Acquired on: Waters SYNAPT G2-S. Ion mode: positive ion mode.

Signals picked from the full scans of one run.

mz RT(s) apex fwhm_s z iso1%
780.139 841 7.4e2 17 - -
487.499 842 2.9e3 25 1 24
727.555 844 1.4e3 20 - -
744.581 846 1.1e3 15 - -
767.509 846 9.0e2 13 - -
832.229 847 5.6e4 15 1 81
749.537 848 2.6e3 16 1 53
224.089 848 9.3e2 17 - -
765.510 849 3.1e3 22 1 64
838.225 849 1.1e3 16 1 32
785.605 849 7.3e2 13 - -
514.527 850 1.9e4 24 1 42
786.603 851 1.0e3 10 - -
728.559 851 8.3e2 23 - -
744.549 851 7.4e2 18 - -
695.620 851 7.2e2 33 - -
429.082 852 1.4e3 58 - -
692.590 852 1.3e3 24 - -
415.030 853 2.2e3 121 - -
356.065 853 1.4e3 67 - -
422.466 853 9.6e2 23 1 43
182.188 853 7.4e2 28 - -
613.178 855 8.7e2 10 - -
342.013 855 8.5e2 35 - -
542.558 856 1.1e3 19 1 34
815.634 858 9.0e2 18 - -
800.618 858 6.8e2 11 - -
282.048 859 9.7e2 63 - -
815.595 859 7.1e2 15 - -
355.064 860 3.6e3 205 - -
281.047 860 2.9e3 74 - -
341.013 860 2.4e3 59 - -
400.978 860 8.3e2 44 - -
430.153 860 7.2e2 18 - -
268.974 861 8.5e2 44 - -
570.588 862 2.2e3 29 - -
326.961 862 1.6e3 31 - -
207.029 862 1.1e3 31 - -
693.593 862 7.1e2 11 - -
571.592 863 1.4e3 21 - -
800.610 863 9.4e2 36 - -
792.695 863 7.8e2 10 1 46
795.710 863 7.3e2 19 - -
787.608 863 7.1e2 13 - -
815.642 864 9.9e2 25 - -
810.738 864 8.6e2 7 - -
768.696 865 8.0e2 18 - -
821.727 865 6.9e2 6 - -
780.696 865 6.7e2 25 - -
814.592 866 1.5e3 53 1 54
848.756 866 1.3e3 23 - -
808.726 868 1.3e3 22 1 52
843.671 868 1.2e3 28 1 60
794.710 868 1.0e3 22 1 57
796.729 869 1.2e3 19 1 57
820.727 869 1.0e3 24 - -
801.618 869 1.0e3 17 - -
810.745 869 9.6e2 11 1 62
841.656 869 9.0e2 26 - -
846.738 869 8.8e2 4 1 36
416.031 869 8.7e2 29 - -
603.525 869 8.0e2 46 - -
417.028 869 7.8e2 15 - -
297.042 869 7.6e2 23 - -
849.763 869 6.9e2 13 - -
829.648 869 6.8e2 14 1 79
692.593 870 1.8e3 25 - -
221.082 870 1.0e3 43 - -
522.589 871 1.8e3 36 1 47
834.741 871 9.7e2 15 1 47
803.638 871 7.8e2 18 - -
324.982 871 6.6e2 31 - -
797.724 871 6.6e2 16 1 40
822.741 873 1.4e3 27 1 55
266.995 873 1.1e3 46 - -
824.750 873 8.7e2 9 - -
782.709 873 8.4e2 24 1 62
677.572 873 6.9e2 44 - -
817.654 874 1.2e3 18 1 52
824.757 874 1.2e3 27 - -
821.731 874 8.2e2 13 - -
774.561 874 7.4e2 20 - -
829.658 875 1.0e3 18 - -
831.669 875 1.0e3 33 - -
836.758 876 8.9e2 24 1 52
357.063 876 8.8e2 56 - -
551.494 876 7.0e2 18 - -
810.738 879 9.3e2 16 - -
800.576 879 7.8e2 43 - -
651.556 882 1.9e3 105 1 60
705.602 882 1.2e3 61 - -
766.515 882 8.6e2 13 1 63
691.587 883 4.3e3 164 - -
845.685 883 1.1e3 28 - -
796.723 883 1.0e3 25 - -
814.583 884 1.0e3 11 1 41
799.239 885 7.8e2 12 - -
765.515 886 8.7e2 8 - -
832.669 886 7.2e2 14 - -
846.688 886 7.2e2 18 - -
550.619 889 1.6e4 42 1 42
665.572 889 1.2e4 170 1 40
692.590 889 2.1e3 46 - -
150.110 890 2.0e3 195 - -
817.657 892 8.0e2 12 - -
707.582 893 1.6e3 75 - -
355.363 893 1.4e3 59 - -
538.157 893 1.4e3 8 - -
810.742 893 7.8e2 19 - -
848.764 894 6.7e2 5 - -
705.610 895 9.0e2 9 - -
738.615 895 8.0e2 10 - -
763.207 897 9.4e2 47 - -
667.578 899 1.4e3 49 - -
682.569 899 1.3e3 75 - -
340.371 899 1.1e3 42 - -
763.214 900 7.8e2 5 - -
339.368 903 3.9e3 53 - -
194.076 903 1.8e3 41 - -
322.342 903 1.3e3 52 - -
693.597 910 8.0e2 29 - -
334.134 913 9.0e2 11 - -
749.539 913 7.5e2 7 - -
763.201 915 8.5e2 14 - -
283.083 921 7.2e2 27 - -
326.373 922 1.5e3 235 - -
278.097 922 1.1e3 69 - -
224.087 922 1.0e3 21 - -
792.658 922 8.1e2 65 - -
258.275 922 7.8e2 70 - -
460.470 922 6.8e2 15 - -
423.192 923 1.7e3 172 - -
194.151 923 1.3e3 100 - -
334.131 925 1.4e3 22 1 31
765.503 925 7.4e2 7 - -
692.590 926 2.0e3 53 - -
149.024 926 1.5e3 103 - -
416.029 926 7.6e2 33 - -
519.128 927 7.5e2 15 - -
667.553 928 6.8e2 18 - -
528.505 929 1.0e3 7 - -
209.150 929 1.0e3 78 - -
265.112 930 8.6e3 132 1 15
681.566 930 2.5e3 199 - -
331.056 930 1.6e3 145 - -
185.078 930 7.2e2 19 - -
401.210 931 1.1e3 68 - -
799.237 931 6.8e2 25 - -
226.177 932 1.9e3 132 - -
240.228 932 6.8e2 19 - -
346.126 932 6.6e2 62 - -
392.240 934 1.4e3 123 1 32
570.588 935 9.0e2 80 - -
706.119 935 7.1e2 14 - -
614.174 938 9.4e2 14 1 46
279.089 945 1.1e3 128 - -
708.584 945 6.8e2 11 - -
285.330 946 1.1e3 192 - -
247.036 947 6.8e2 49 - -
132.100 950 7.0e2 22 - -
689.189 953 8.3e2 13 - -
530.520 955 8.9e2 55 - -
667.585 958 8.0e2 15 - -
614.170 959 1.5e3 37 - -
169.131 969 1.2e3 125 - -
614.163 971 7.3e2 12 - -
763.206 972 1.2e3 63 - -
312.150 974 1.6e3 169 - -
127.073 974 6.8e2 74 - -
688.188 975 2.4e3 187 - -
837.227 975 7.3e2 26 - -
348.321 975 6.7e2 76 - -
780.138 978 6.7e2 24 - -
182.188 981 1.4e3 173 - -
294.069 982 8.1e2 67 - -
283.084 984 1.1e3 62 - -
402.403 985 8.6e2 124 - -
836.225 986 2.6e3 138 - -
304.057 990 1.0e3 78 - -
403.096 990 9.6e2 9 - -
258.275 991 7.7e2 66 - -
779.144 993 8.8e2 7 - -
516.533 994 1.0e3 120 - -
400.977 996 6.8e2 52 - -
814.591 998 9.8e2 66 - -
247.036 1000 7.6e2 65 - -
682.569 1002 1.5e3 39 - -
705.601 1002 9.5e2 35 - -
837.224 1002 8.9e2 43 1 50
538.154 1003 1.7e3 200 - -
707.582 1003 1.3e3 59 1 61
503.099 1003 1.1e3 80 - -
800.234 1003 1.0e3 20 - -
304.056 1003 9.6e2 26 - -
528.499 1003 7.3e2 5 - -
422.465 1003 6.7e2 21 - -
537.157 1004 2.2e3 158 - -
226.104 1004 1.8e3 170 1 18
439.165 1004 1.5e3 63 - -
182.079 1004 9.2e2 20 - -
305.040 1005 9.3e2 67 - -
706.125 1005 8.0e2 9 - -
539.155 1006 6.9e2 39 - -
612.173 1008 7.0e3 230 - -
295.124 1008 1.2e3 48 - -
357.063 1008 7.6e2 23 - -
611.175 1009 8.9e3 232 - -
281.085 1009 8.2e3 176 1 18
375.092 1009 2.3e3 36 - -
705.604 1009 7.6e2 31 - -
336.148 1009 7.0e2 58 - -
318.072 1009 6.9e2 4 - -
402.091 1010 3.1e3 156 - -
536.156 1011 4.0e3 242 - -
352.121 1011 1.8e3 63 1 25
446.128 1011 8.1e2 48 - -
522.589 1012 7.5e2 67 1 40
473.127 1013 8.7e2 47 - -
350.106 1014 3.6e3 148 1 19
230.245 1014 1.2e3 85 1 20
303.061 1014 6.8e2 55 - -
610.174 1015 1.6e4 232 - -
460.471 1015 7.7e2 66 - -
130.157 1016 1.5e3 59 - -
530.520 1016 8.5e2 92 - -
488.501 1016 6.6e2 76 - -
613.172 1018 3.0e3 230 - -
403.099 1018 9.0e2 12 - -
763.204 1021 1.1e3 20 - -
763.213 1028 6.9e2 9 - -
703.527 1030 1.2e3 50 - -
375.092 1034 2.3e3 56 - -
346.066 1034 8.6e2 33 - -
705.600 1034 8.5e2 5 - -
781.136 1035 1.2e3 56 - -
170.126 1038 7.2e2 22 - -
111.090 1038 6.9e2 16 - -
631.102 1039 8.7e2 38 - -
403.098 1041 7.9e2 16 - -
763.206 1042 7.1e2 30 - -
402.402 1043 9.0e2 20 - -
614.171 1046 1.0e3 34 - -
781.143 1046 9.1e2 16 - -
423.157 1047 9.9e2 73 - -
800.235 1052 1.7e3 17 - -
503.100 1055 7.0e2 24 - -
703.529 1057 1.0e3 21 - -
282.091 1057 6.8e2 9 - -
801.234 1064 2.0e3 31 1 53
114.891 1070 6.8e2 61 - -
570.587 1074 7.2e2 30 - -
403.101 1076 7.7e2 10 - -
762.215 1078 8.1e2 10 - -
537.158 1080 1.6e3 48 - -
688.191 1082 1.6e3 138 - -
631.103 1082 1.5e3 40 - -
614.172 1083 8.3e2 31 1 29
632.103 1086 8.5e2 15 - -
160.899 1087 1.3e3 113 - -
633.100 1087 7.2e2 9 - -
703.526 1088 8.4e2 19 - -
633.103 1093 6.9e2 8 - -
707.121 1094 1.5e3 85 - -
538.157 1096 1.0e3 8 - -
439.167 1097 1.7e3 56 - -
176.873 1098 4.0e3 68 - -
781.140 1098 1.9e3 61 1 52
178.871 1098 1.1e3 48 - -
632.106 1098 8.4e2 33 - -
779.140 1099 2.4e3 77 - -
402.094 1102 1.2e3 19 - -
631.105 1109 1.0e3 19 - -
284.992 1109 8.9e2 50 - -
705.122 1110 2.6e3 92 1 68
164.969 1112 6.9e2 58 - -
530.521 1113 7.5e2 60 - -
780.141 1114 1.8e3 71 - -
708.121 1124 8.3e2 63 - -
782.142 1127 9.3e2 20 - -
570.590 1127 8.8e2 39 - -
631.106 1131 8.7e2 14 - -
706.123 1144 1.2e3 70 - -
530.522 1145 8.2e2 54 - -
295.125 1149 6.9e2 27 - -
375.093 1150 1.8e3 254 - -
681.573 1151 1.0e3 8 - -
836.221 1151 9.2e2 5 - -
613.179 1158 1.4e3 10 - -
401.211 1158 7.8e2 65 - -
423.193 1159 1.2e3 126 1 24
304.057 1159 8.0e2 11 - -
265.112 1160 1.5e3 96 - -
691.590 1161 1.2e3 67 - -
801.231 1164 1.2e3 8 - -
386.119 1164 7.6e2 26 1 40
802.237 1166 1.1e3 16 1 45
528.507 1169 6.6e2 13 - -
538.157 1171 1.1e3 38 - -
762.218 1174 9.3e2 7 - -
423.159 1174 7.0e2 21 - -
503.100 1175 6.6e2 61 - -
688.180 1180 8.0e2 8 - -
304.058 1180 7.1e2 40 - -
528.506 1180 6.7e2 16 - -
516.534 1181 1.0e3 25 - -
359.119 1182 9.6e2 28 - -
402.403 1182 8.4e2 30 - -
288.084 1182 6.9e2 40 - -
169.131 1183 7.7e2 91 - -
422.466 1183 7.4e2 23 - -
194.076 1183 6.8e2 10 - -
780.129 1187 7.6e2 6 - -
538.156 1188 8.7e2 40 1 48
150.111 1190 9.8e2 51 - -
836.237 1191 7.3e2 3 - -
282.090 1193 7.4e2 58 - -
334.133 1195 9.0e2 32 - -
530.523 1202 8.0e2 13 - -
707.113 1205 7.1e2 12 - -
359.122 1207 6.8e2 11 - -
781.143 1209 7.6e2 9 - -
386.118 1215 7.3e2 32 - -
763.207 1221 7.8e2 7 - -
150.110 1223 7.9e2 46 - -
666.576 1227 1.1e3 27 - -
295.124 1227 6.7e2 57 - -
779.146 1243 9.1e2 10 - -
304.057 1244 6.8e2 55 - -
403.101 1246 6.6e2 5 - -
551.624 1251 1.5e3 260 - -
312.151 1254 9.8e2 97 - -
149.024 1265 9.1e2 7 - -
801.235 1267 2.1e3 92 - -
688.183 1267 1.0e3 9 - -
614.170 1282 7.4e2 38 - -
707.119 1285 1.0e3 54 1 55
781.139 1288 1.1e3 73 - -
366.404 1293 7.8e2 34 - -
538.155 1295 1.1e3 97 - -
258.275 1295 7.2e2 80 - -
389.392 1300 7.2e2 14 - -
703.530 1301 6.8e2 9 - -
762.207 1303 1.6e3 123 - -
528.505 1305 8.2e2 86 - -
304.056 1305 6.7e2 30 - -
241.267 1313 7.6e2 13 - -
423.193 1315 9.6e2 22 - -
801.235 1329 1.5e3 123 - -
429.081 1334 7.0e2 13 - -
691.587 1337 8.1e2 27 - -
389.395 1343 7.2e2 9 - -
688.189 1351 1.3e3 53 - -
348.320 1357 6.6e2 7 - -
836.226 1364 1.4e3 59 - -
802.235 1364 8.8e2 13 - -
334.132 1365 8.3e2 97 - -
707.120 1366 9.2e2 34 - -
691.589 1371 7.2e2 29 - -
763.207 1383 7.2e2 7 - -
326.375 1385 9.0e2 14 - -
781.139 1386 1.3e3 26 - -
288.084 1387 7.8e2 12 - -
836.214 1395 6.8e2 13 - -
312.152 1401 7.7e2 6 - -
516.538 1401 6.7e2 11 - -
691.589 1403 7.0e2 50 - -
801.238 1429 1.3e3 7 - -
359.121 1429 6.6e2 13 - -
836.234 1432 9.4e2 11 - -
800.246 1433 1.2e3 21 - -
570.586 1435 7.3e2 15 - -
530.521 1438 8.1e2 27 - -
516.536 1443 7.2e2 5 - -
570.589 1454 6.7e2 17 - -
780.133 1464 9.0e2 10 - -
402.404 1476 6.9e2 7 - -
781.145 1478 7.9e2 8 - -
688.197 1479 9.0e2 10 - -
801.245 1479 8.8e2 9 - -
